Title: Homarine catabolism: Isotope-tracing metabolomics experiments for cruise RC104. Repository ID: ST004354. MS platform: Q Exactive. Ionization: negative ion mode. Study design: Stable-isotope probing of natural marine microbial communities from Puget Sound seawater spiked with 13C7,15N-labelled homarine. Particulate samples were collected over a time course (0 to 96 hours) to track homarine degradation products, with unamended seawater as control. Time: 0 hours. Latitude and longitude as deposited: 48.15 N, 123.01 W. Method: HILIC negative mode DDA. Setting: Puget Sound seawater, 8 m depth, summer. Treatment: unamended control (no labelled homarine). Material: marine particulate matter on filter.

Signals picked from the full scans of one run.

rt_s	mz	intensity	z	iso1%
145	110.024	1.2e4	-	-
145	112.039	1.2e4	-	-
147	212.094	7.9e4	-	-
147	211.279	4.9e4	-	-
147	98.023	4.1e4	-	-
147	63.991	3.5e4	-	-
147	177.077	2.7e4	-	-
147	94.992	1.2e4	-	-
148	356.219	2.0e4	-	-
148	96.910	1.7e4	-	-
148	245.066	1.6e4	-	-
148	101.034	1.2e4	-	-
150	61.115	7.9e4	-	-
150	90.970	7.3e4	-	-
150	74.992	7.3e4	-	-
150	140.964	3.0e4	-	-
150	170.081	1.6e4	-	-
150	312.901	1.3e4	-	-
151	180.957	4.2e4	-	-
151	246.929	2.8e4	-	-
151	157.097	2.5e4	-	-
151	61.026	1.8e4	-	-
152	109.009	7.1e4	-	-
152	61.017	5.1e4	-	-
152	105.935	3.9e4	-	-
152	143.914	2.6e4	-	-
152	118.941	2.1e4	-	-
152	99.044	1.2e4	-	-
154	117.927	5.8e4	-	-
154	294.903	5.8e4	-	-
154	256.166	4.3e4	-	-
154	140.964	3.7e4	-	-
154	98.965	2.1e4	-	-
154	61.036	1.8e4	-	-
154	118.926	1.6e4	-	-
154	211.066	1.6e4	-	-
154	61.004	1.6e4	-	-
154	61.026	1.4e4	-	-
154	135.035	1.3e4	-	-
155	61.017	6.2e4	-	-
155	61.115	5.3e4	-	-
155	98.954	5.1e4	-	-
155	134.893	1.9e4	-	-
155	250.036	1.3e4	-	-
156	212.237	1.9e4	-	-
156	76.990	1.7e4	-	-
156	122.032	1.4e4	-	-
156	350.870	1.4e4	-	-
156	61.021	1.2e4	-	-
157	99.924	3.8e4	-	-
157	304.151	2.5e4	-	-
157	212.876	2.2e4	-	-
157	228.123	1.7e4	-	-
157	222.914	1.4e4	-	-
157	265.157	1.3e4	-	-
159	334.896	3.5e4	-	-
159	138.909	1.5e4	-	-
160	145.051	7.2e4	-	-
160	194.905	4.4e4	-	-
160	150.066	4.1e4	-	-
160	131.035	3.7e4	-	-
160	180.957	3.6e4	-	-
160	157.051	3.0e4	-	-
160	114.933	2.6e4	-	-
160	156.942	1.7e4	-	-
160	128.070	1.7e4	-	-
160	95.984	1.6e4	-	-
160	165.077	1.3e4	-	-
162	110.035	4.5e4	-	-
162	76.987	1.9e4	-	-
163	98.966	2.2e4	-	-
163	117.091	1.5e4	-	-
163	101.034	1.2e4	-	-
164	212.017	3.7e4	-	-
164	294.179	1.3e4	-	-
164	158.955	1.3e4	-	-
164	198.078	1.2e4	-	-
166	212.054	8.0e4	-	-
166	61.115	6.8e4	-	-
166	230.139	1.4e4	-	-
167	159.067	2.9e4	-	-
167	94.029	2.5e4	-	-
167	242.159	1.9e4	-	-
167	188.092	1.7e4	-	-
167	107.037	1.5e4	-	-
168	95.060	1.3e4	-	-
171	141.000	6.7e4	-	-
171	162.066	3.5e4	-	-
171	175.062	2.3e4	-	-
172	215.082	1.8e4	-	-
174	61.115	7.3e4	-	-
174	61.003	1.8e4	-	-
178	182.930	1.4e4	-	-
178	112.039	1.2e4	-	-
179	152.985	3.8e4	-	-
179	310.877	2.0e4	-	-
179	107.049	1.8e4	-	-
179	103.998	1.7e4	-	-
179	182.012	1.7e4	-	-
179	173.045	1.2e4	-	-
179	84.027	1.2e4	-	-
181	125.034	4.6e4	-	-
181	131.035	3.2e4	-	-
181	157.051	2.1e4	-	-
181	400.867	1.9e4	-	-
181	127.002	1.9e4	-	-
181	101.023	1.4e4	-	-
181	312.901	1.2e4	-	-
182	124.990	7.5e4	-	-
182	474.285	1.4e4	-	-
182	119.024	1.3e4	-	-
182	245.066	1.3e4	-	-
182	222.914	1.2e4	-	-
183	61.004	1.6e4	-	-
186	61.115	8.1e4	-	-
186	211.912	4.1e4	-	-
186	96.910	1.2e4	-	-
187	61.017	7.1e4	-	-
187	211.279	4.9e4	-	-
187	212.874	4.7e4	-	-
188	61.115	8.1e4	-	-
188	139.974	2.1e4	-	-
188	250.036	1.4e4	-	-
188	312.011	1.3e4	-	-
190	61.017	7.6e4	-	-
190	123.055	6.7e4	-	-
190	111.055	6.4e4	-	-
190	125.034	3.9e4	-	-
190	173.082	2.3e4	-	-
190	172.062	1.7e4	-	-
190	90.008	1.2e4	-	-
191	130.040	5.4e4	-	-
191	136.050	5.3e4	-	-
191	147.067	3.3e4	-	-
191	116.024	2.2e4	-	-
191	198.078	2.0e4	-	-
191	110.043	1.3e4	-	-
192	175.062	2.5e4	-	-
192	165.077	1.7e4	-	-
192	201.124	1.5e4	-	-
194	121.051	7.4e4	-	-
194	63.991	5.0e4	-	-
194	207.944	2.1e4	-	-
194	98.035	1.7e4	-	-
194	123.019	1.5e4	-	-
195	212.026	1.6e4	-	-
195	117.054	1.6e4	-	-
195	212.123	1.5e4	-	-
195	160.051	1.5e4	-	-
195	135.055	1.4e4	-	-
196	212.131	4.1e4	-	-
196	272.018	2.2e4	-	-
196	61.004	1.5e4	-	-
196	101.034	1.3e4	-	-
198	141.000	7.4e4	-	-
198	158.955	1.5e4	-	-
198	61.020	1.2e4	-	-
198	297.153	1.1e4	-	-
199	65.013	5.8e4	-	-
199	148.112	5.1e4	-	-
199	68.013	4.6e4	-	-
199	138.066	3.7e4	-	-
199	66.008	2.3e4	-	-
199	211.066	1.5e4	-	-
199	115.050	1.3e4	-	-
202	61.026	1.3e4	-	-
203	133.991	5.9e4	-	-
203	61.036	2.0e4	-	-
203	236.124	1.9e4	-	-
203	88.003	1.8e4	-	-
203	294.179	1.3e4	-	-
204	61.115	8.2e4	-	-
204	120.056	7.3e4	-	-
204	145.051	6.1e4	-	-
204	157.051	4.0e4	-	-
204	171.067	3.8e4	-	-
204	133.051	3.8e4	-	-
204	163.062	3.7e4	-	-
204	159.067	3.1e4	-	-
204	127.050	1.8e4	-	-
204	119.060	1.6e4	-	-
204	273.917	1.2e4	-	-
204	212.362	1.2e4	-	-
208	121.028	5.0e4	-	-
208	129.055	4.4e4	-	-
210	235.953	1.2e4	-	-
211	212.132	3.6e4	-	-
211	153.018	1.6e4	-	-
211	194.939	1.3e4	-	-
213	152.034	1.3e4	-	-
213	134.864	1.2e4	-	-
215	95.984	1.5e4	-	-
216	133.051	3.3e4	-	-
216	143.034	1.9e4	-	-
216	312.011	1.6e4	-	-
218	131.035	4.1e4	-	-
218	121.028	4.0e4	-	-
218	196.910	1.5e4	-	-
218	94.037	1.3e4	-	-
218	109.028	1.2e4	-	-
